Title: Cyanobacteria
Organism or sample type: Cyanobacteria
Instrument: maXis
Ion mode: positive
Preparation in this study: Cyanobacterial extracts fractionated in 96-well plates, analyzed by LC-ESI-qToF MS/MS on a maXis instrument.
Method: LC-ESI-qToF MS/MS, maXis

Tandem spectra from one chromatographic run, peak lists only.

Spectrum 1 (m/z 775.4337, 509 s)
# MINOR
189.0125 198.2274 210.0941 226.9482 228.7943 259.1441 274.0895 290.1145 335.7852 340.7632 352.1560 380.1772 391.2820 397.0129 402.2117 403.2076 403.2765 417.2242 445.3177 455.2492 471.3497 479.3066 529.2333 575.2819 576.8055 605.3920 619.3080 641.1584 659.7690 712.2931 773.4742
# MAJOR
399.2105 400.2104 401.2038

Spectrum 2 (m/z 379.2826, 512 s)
# MINOR
114.0010 123.1194 141.0534 156.1365 174.9374 175.2062 215.0727 221.1270 222.1486 226.9526 245.1000 266.9281 278.1266 301.8911 311.0811 311.2672 315.1976 318.2468 356.2190 362.2802 376.2332 377.1678 377.2104
# MAJOR
377.2676 379.2815

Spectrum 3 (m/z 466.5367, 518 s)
# MINOR
108.0774 135.0561 163.0700 181.0916 184.0709 195.0942 198.1929 199.0882 208.1109 211.1043 211.1650 216.0686 219.1392 221.1156 234.1128 237.1277 243.0602 247.1601 249.1445 253.1369 286.9127 321.1640 335.2193 341.1697 350.1711 379.2803 393.2741 395.8390 427.2407 463.1913 463.2740
# MAJOR
207.0988 223.1308 351.2146 463.3284 466.5326

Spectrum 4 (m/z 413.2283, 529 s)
# MINOR
64.9696 101.0541 126.0648 151.1130 152.9853 165.1328 184.8931 195.0932 199.1500 202.0615 211.1280 211.7965 238.0823 247.1421 255.1680 260.0707 287.1225 299.9273 311.1868 328.1784 333.2454 335.2562 347.2538 354.7787 355.2283 356.7011 359.2531 367.2862 371.1610 372.2185 389.7310 401.1871 405.9082 411.3081 411.3419
# MAJOR
413.2270

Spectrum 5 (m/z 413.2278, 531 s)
# MINOR
125.0215 127.0321 155.1095 159.0752 163.0427 203.0161 214.1752 223.1289 227.1989 235.1745 247.1454 257.1748 260.0765 260.2828 261.1504 267.1628 274.1820 280.3252 312.2059 314.2945 315.1736 333.2124 335.2752 344.2471 355.2234 366.1966 375.2966 376.3614 379.3593 389.1742 394.1635 394.3216 410.2650 411.0405 411.2892
# MAJOR
413.2283

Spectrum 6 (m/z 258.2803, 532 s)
# MINOR
117.0491 162.0913 174.9724 177.9197 187.1461 215.0324 219.0960 229.1198 240.2678 244.0395 245.1319 256.0624 256.2768
# MAJOR
91.0543 119.0165 193.1914 210.0858 218.1544 256.0943 258.2789

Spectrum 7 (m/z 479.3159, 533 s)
# MINOR
97.0359 137.0643 140.0650 151.0760 155.1093 163.0806 173.1343 180.1159 183.0603 195.1432 209.1145 210.1237 222.1260 223.1257 225.1128 250.1512 268.1555 280.1616 293.1643 309.1726 319.2668 320.2703 349.2249 362.2162 371.2536 377.2438 379.2481 380.2663 397.1617 415.1533 448.2916 461.3539 477.3212
# MAJOR
279.1613 447.2899 479.3137

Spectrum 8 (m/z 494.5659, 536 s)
# MINOR
123.0442 135.0053 165.0889 177.1619 179.1048 201.0778 217.1465 219.1157 220.9310 225.1108 226.9480 237.1462 245.1465 249.1445 253.1433 255.1546 263.1413 290.1815 323.1786 325.1383 339.1109 360.2298 367.2433 375.1566 409.1894 411.2933 463.2356 491.9612 492.3206
# MAJOR
181.0836 223.1285 276.1650 288.9214 333.2030 337.2288 494.5639

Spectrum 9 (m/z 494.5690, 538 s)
# MINOR
109.1017 119.0138 173.1494 181.0835 183.0490 226.9543 237.2195 243.2927 245.1213 258.8486 270.3097 275.1967 291.1567 293.1688 294.1383 295.1105 307.1827 314.8508 319.2125 333.2138 348.2669 364.2061 380.2806 426.8087 430.2567 436.3084
# MAJOR
223.1274 224.1382 225.1381 261.1074 279.1557 288.9207 356.9045 362.9234 491.3383 494.5662

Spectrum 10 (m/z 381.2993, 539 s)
# MINOR
109.1008 127.1103 155.1093 158.9695 163.1516 179.0731 181.0437 183.0952 184.8956 193.1135 194.1325 200.9483 207.1020 207.1421 213.0580 219.1514 249.0005 255.1137 265.1301 303.1926 305.2822 308.1644 311.2357 311.8503 314.8516 321.2381 326.8528 327.1803 328.1637 350.2500 351.2824 357.2015 362.1932 363.2241
# MAJOR
379.2820 381.2975

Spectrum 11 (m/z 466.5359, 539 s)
# MINOR
115.0722 171.0562 194.0937 195.1042 202.1037 207.0934 215.0553 222.1250 223.1316 235.1283 236.1394 249.1135 265.1107 267.1429 277.1783 281.1333 292.1787 295.1797 306.2217 308.2378 321.0648 325.1964 337.1684 343.1360 376.1098 397.2789
# MAJOR
219.0984 224.1344 276.1787 351.2153 365.2255 366.2492 375.8783 405.2867 463.3006 466.5345

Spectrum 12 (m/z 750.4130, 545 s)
# MINOR
145.0642 184.8905 211.1485 249.1171 291.1596 297.0602 306.1839 317.1869 345.1707 349.2272 351.1823 355.1764 373.2754 393.2766 411.1938 445.3433 492.8725 552.2869 562.3826 632.4464 647.3819 682.4205
# MAJOR
158.9656 220.1014 277.1391 320.8799 397.1639 407.2408 421.2499 483.2054 530.8785 685.3868 709.3802 710.3848 711.3813 712.3859

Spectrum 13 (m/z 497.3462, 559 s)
# MINOR
158.9659 165.0529 185.0710 194.1294 195.1342 252.1782 276.1945 295.1743 297.1549 313.2643 313.2912 324.1843 325.2098 332.2380 349.2740 367.1819 372.1319 426.3277 460.2205 466.8369 474.9234 485.9761 494.3543 494.6965 494.7895 494.9754 495.3296 495.8363
# MAJOR
226.9528 249.1492 293.1682 362.9280 477.3567 494.5626 495.5678 497.3443

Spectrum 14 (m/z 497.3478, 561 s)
# MINOR
107.0517 111.9870 145.9495 178.0862 183.0868 185.1010 191.9755 195.1261 224.1333 225.1362 235.1320 239.1038 239.1300 267.1554 278.2291 281.9157 287.1589 294.1758 294.9346 302.2262 324.1882 332.2368 337.7417 338.2393 364.2570 394.9606 412.3392 494.4559 495.2215
# MAJOR
226.9525 293.1727 362.9260 494.5656 495.3257 495.5672 497.3449

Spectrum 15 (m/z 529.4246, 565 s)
# MINOR
131.0799 185.1518 205.1639 226.9505 227.1764 234.0816 235.1332 241.0995 264.9052 265.1320 287.1343 314.0912 337.1995 355.1102 370.8239 371.7327 373.2228 387.1911 393.2763 397.2960 424.8898 427.2805 430.9038 433.2616 441.3262 444.1774 447.2194 461.0009 494.3546 497.4167 512.0940
# MAJOR
501.3923 527.3053 529.4232

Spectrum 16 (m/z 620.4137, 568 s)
# MINOR
177.0573 211.0436 240.2421 261.1462 266.1090 295.1176 306.1654 336.1891 381.1740 393.1474 403.2213 409.1933 420.8972 423.2751 425.2420 428.2203 441.3235 449.2684 516.2425 561.2957
# MAJOR
179.0674 203.1401 224.1549 231.1324 263.1277 278.1693 365.1450 377.2678 403.2853 527.3657 577.3585 587.2601 617.4479 617.9501 618.4366 620.4114

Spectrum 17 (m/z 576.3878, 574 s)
# MINOR
156.1379 177.1107 213.1017 223.1252 233.1553 237.1559 263.1252 267.1658 293.1425 294.8313 317.1406 321.2054 323.2474 335.1510 345.2406 347.2179 372.1167 376.3301 409.3111 417.2399 427.2008 439.7584 459.2450 460.1880 463.3153 482.7938 507.3168 511.4398 516.3253 532.2314 540.8372 565.4059 573.4005 574.4267
# MAJOR
371.1069 576.3852

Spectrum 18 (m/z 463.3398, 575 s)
# MAJOR
99.0774 137.0597 156.1371 167.1051 176.1137 179.1318 191.0975 195.0960 223.1020 242.2861 258.8911 259.0384 270.3177 273.1777 290.2365 296.1380 297.1114 298.2650 305.2928 333.2084 360.2873 389.2047 404.2901 429.0166 436.3307 443.3504 460.3416 460.7922 461.3597 463.3375

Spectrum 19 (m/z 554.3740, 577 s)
# MINOR
177.1287 182.0944 199.1268 206.0890 208.0907 209.1139 211.0550 224.1368 241.0909 252.0582 273.2327 276.1648 281.1297 291.1510 292.1916 293.1472 297.1310 297.2373 336.7547 365.1904 378.2151 380.1642 408.2637 421.2399 428.1874 433.2586 452.2193 457.1818 512.2845 551.3466 551.3770 551.5880 551.6310 551.8962 552.3896
# MAJOR
554.3741

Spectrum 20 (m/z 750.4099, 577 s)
# MINOR
184.8925 199.1240 226.9459 233.1120 252.1499 272.9532 275.1637 331.1508 363.1852 381.2670 389.1944 399.2589 408.2315 413.3092 421.0235 427.2795 435.2657 439.2813 441.2731 451.3086 523.2332 524.8458 593.3711 683.3276 693.3236 695.3415 695.5858 711.4642 712.5977 713.3850 748.4683
# MAJOR
709.3792 710.3845 711.3782 712.3793 712.4659

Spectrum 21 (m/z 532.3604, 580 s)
# MINOR
180.0782 201.0892 221.1471 246.1259 254.1417 277.1018 291.1554 295.1896 297.1211 303.2266 314.2512 351.1739 352.1927 371.2011 373.2347 388.3173 391.2481 431.2320 431.2712 434.3452 481.4777 488.2828 496.3496 498.3904 523.3796 529.3300 529.8757 530.1849 530.2307 530.6661
# MAJOR
529.3776 529.4210 530.3747 530.4279 530.5337 532.3577

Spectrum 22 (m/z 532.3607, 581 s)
# MINOR
125.0924 154.0527 167.0277 177.1158 231.8987 284.2296 292.2296 303.1266 308.2042 317.2146 319.1562 322.1745 323.1800 325.2500 329.2380 341.2989 345.1995 373.2784 381.2639 395.8871 396.2276 415.2563 418.2401 465.2188 471.3275 474.3739 497.3169 498.3997 521.3724 529.3150 529.3632 529.8877 530.3783
# MAJOR
529.4214 530.4274 532.3569

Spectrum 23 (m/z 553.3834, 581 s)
# MINOR
87.9982 107.0044 108.0527 140.9565 167.0586 179.0650 189.0068 191.1357 216.9240 222.1249 239.0902 287.1087 295.1867 297.1556 335.2545 339.2652 351.1666 352.0920 361.2280 367.1598 375.3189 384.2188 397.1706 422.3197 469.2905 510.3596 529.4935 550.3639
# MAJOR
136.1013 175.1377 272.1981 277.1782 550.6217 551.3352 551.4131 553.3798

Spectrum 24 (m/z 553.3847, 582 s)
# MINOR
110.0708 128.9546 147.8746 182.0172 184.0741 216.1395 224.1108 235.1320 237.1142 239.0906 249.1442 249.1667 264.1204 273.1810 283.1172 293.1815 297.2452 347.2365 351.1327 353.1837 354.2317 416.2733 421.3009 426.3006 449.3245 452.3344 463.3310 488.3278 489.8901 492.5497 542.3887 550.8676 551.3215 551.6342
# MAJOR
551.3834 553.3831

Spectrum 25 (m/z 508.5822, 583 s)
# MAJOR
119.0120 158.9613 160.8596 166.0854 167.0331 169.0426 191.1140 196.1035 235.1292 250.1545 254.1423 254.2755 263.1639 267.1887 277.1355 279.1367 280.2050 283.1474 307.1834 309.1742 311.1377 311.1693 327.2742 329.2030 337.1943 346.2509 349.1972 361.2512 373.2093 423.3106 431.3114 439.1494 492.5550 498.8987 505.3481 508.5811

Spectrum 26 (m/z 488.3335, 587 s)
# MINOR
99.0793 110.0352 158.9645 182.0895 182.9902 193.0775 207.0934 211.1192 226.9466 233.0731 238.1036 248.1815 259.1567 261.1563 288.9223 296.0076 302.2197 307.2289 313.3069 315.1588 331.8328 351.2003 354.2462 371.3395 384.2306 385.2533 426.3206 445.0779 463.9347 477.3346 477.8434 485.3444 485.3810 486.2897
# MAJOR
486.3515 488.3308

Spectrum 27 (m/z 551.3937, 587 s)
# MAJOR
127.0439 166.1058 167.0689 177.0920 181.1026 208.0654 221.1166 235.1344 237.1097 239.1241 243.2095 255.1010 276.3110 289.2505 295.0839 305.2057 306.8139 311.2532 315.1270 331.1879 335.2017 337.1245 337.2122 367.1485 367.2362 381.2251 393.2901 431.2737 437.2619 439.1406 447.2637 450.3412 479.9250 510.3328 549.3460 551.3914

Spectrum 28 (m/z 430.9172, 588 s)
# MINOR
90.9800 91.8629 113.0977 214.0932 235.1257 242.8310 249.1385 271.2336 285.1899 316.0177 321.2679 322.2674 328.2858 349.0628 351.2999 355.1718 355.2581 355.2918 362.9337 366.1919 384.9446 389.3304 391.2050 429.1602 429.2354 429.3184
# MAJOR
158.9643 226.9501 227.9510 303.2340 320.8643 321.2361 327.2873 349.2713 350.2716 365.0390

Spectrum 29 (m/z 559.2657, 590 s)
# MINOR
197.1162 243.1692 245.1562 253.0456 263.1362 281.1349 281.2951 303.1961 307.1870 325.0779 345.1775 354.1040 357.1021 373.1506 373.2363 420.8831 422.8804 443.2327 458.3240 475.4366 478.2118 492.4211 557.4176
# MAJOR
50.9424 226.1379 226.9480 333.2009 344.1541 353.0930 355.1097 356.1137 444.1860 445.1923 447.1796 447.2806 557.3666

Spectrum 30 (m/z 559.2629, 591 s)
# MINOR
169.0867 175.0933 177.0526 177.0870 193.0391 207.0937 213.1077 217.0445 221.9177 227.9584 257.1396 271.9655 276.2750 288.9145 293.1698 297.1218 305.1679 321.2150 353.0949 356.3173 357.1155 369.1498 442.8270 445.1929 456.3202 463.2670 477.1813 478.1834 483.7478 556.3394 557.3301 557.4219 559.2649
# MAJOR
355.1092 356.1139 444.1849

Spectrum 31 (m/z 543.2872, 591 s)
# MINOR
152.0785 173.1580 193.0806 195.1072 208.1460 270.9819 275.1978 296.2067 314.2309 314.8485 330.8444 333.1505 341.1408 341.1855 365.1964 365.2298 382.6763 388.2633 417.2851 427.2081 447.7864 455.3303 481.3654 483.3671 540.8236 541.3444
# MAJOR
105.0723 110.0395 201.0022 251.0965 263.1253 337.1136 339.1356 340.1442 428.2100 429.2150

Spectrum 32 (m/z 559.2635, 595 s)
# MINOR
133.1410 154.8833 208.0676 233.0785 245.0152 251.0387 253.0385 255.1129 265.0710 275.1206 303.1397 310.1403 315.2003 349.1177 354.0969 374.1381 385.2365 390.1893 393.2179 394.3236 447.1835 478.2079 521.3955 524.8546 526.3054 557.3893 559.2560
# MAJOR
355.1074 356.1111 357.1074 444.1832 445.1857 446.1900 477.2013 519.3386 556.3722

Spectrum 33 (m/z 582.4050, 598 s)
# MINOR
135.0423 161.1344 181.8020 193.0496 201.1257 221.0819 227.2012 231.1385 233.1152 235.1340 260.8537 295.9524 297.1003 321.2176 381.2440 413.2732 420.2974 439.6906 442.8820 453.1193 465.0834 481.3115 497.3962 535.3611 544.6653 579.2712 579.4189 580.4319
# MAJOR
106.9508 193.0828 222.0950 379.2146 447.9072 466.2343 579.3255 582.4023

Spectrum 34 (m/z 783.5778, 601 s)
# MINOR
149.1281 184.0654 200.9509 226.9474 263.1215 281.1680 294.1239 301.1451 306.8904 315.1621 321.8637 349.1333 354.1973 372.1909 389.1570 393.2267 394.3560 395.3046 396.2552 397.3334 414.2726 414.3098 444.8593 446.8888 449.4038 508.3653 515.8858 531.3953 638.4392 647.2586 780.5227 781.5019
# MAJOR
391.3233 393.2954 394.2991 413.2656

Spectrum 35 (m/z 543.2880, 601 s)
# MINOR
93.0684 151.1299 158.9618 164.0831 185.0957 217.0645 220.9430 298.1648 301.2101 305.1435 306.8904 313.2855 319.1596 334.1452 335.1649 336.8429 336.9123 337.1278 338.1224 339.0818 339.1842 347.1988 369.2063 392.0870 414.2780 416.2319 426.1929 427.2041 431.2775 439.2391 540.5956
# MAJOR
333.1481 339.1355 340.1369 413.2601 428.2137

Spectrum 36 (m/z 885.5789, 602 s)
# MINOR
158.9654 223.1306 235.1974 241.9285 266.9661 284.2150 301.1642 301.2125 328.8619 334.2500 339.1337 359.8662 409.7882 414.7702 429.2317 463.1658 483.3643 491.3332 492.5359 496.5710 497.1020 498.8990 517.2273 577.2709 635.3484 679.5394 883.5835
# MAJOR
226.9494 362.9234 413.2623 414.2657 494.5627 495.2966 495.5682 496.3024 497.3052

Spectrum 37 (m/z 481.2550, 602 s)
# MINOR
128.8568 149.0206 149.1300 168.1606 189.0115 196.0384 213.9759 222.1507 242.2815 254.2805 262.1112 265.1224 265.1808 266.1246 266.1830 282.9952 288.9177 301.1405 327.2220 336.2941 337.0901 344.7731 381.2740 413.3309 415.2722 415.3175 417.6771 431.2694 432.2560 437.3391 462.3053 478.3547 478.3939 479.3833
# MAJOR
413.2641 414.2669

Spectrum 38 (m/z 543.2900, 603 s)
# MINOR
318.1591 333.1458 341.1438 429.2117 543.2874
# MAJOR
339.1353 340.1380 428.2095

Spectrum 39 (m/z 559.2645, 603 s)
# MINOR
355.0283 358.1078 446.1799
# MAJOR
355.1097 356.1125 357.1091 444.1826 445.1850

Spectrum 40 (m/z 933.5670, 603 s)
# MINOR
333.1429 341.1401 413.1850 414.2662 429.2111 430.2150 546.3013
# MAJOR
339.1346 340.1389 413.2644 428.2094 543.2851 544.2900 545.2985
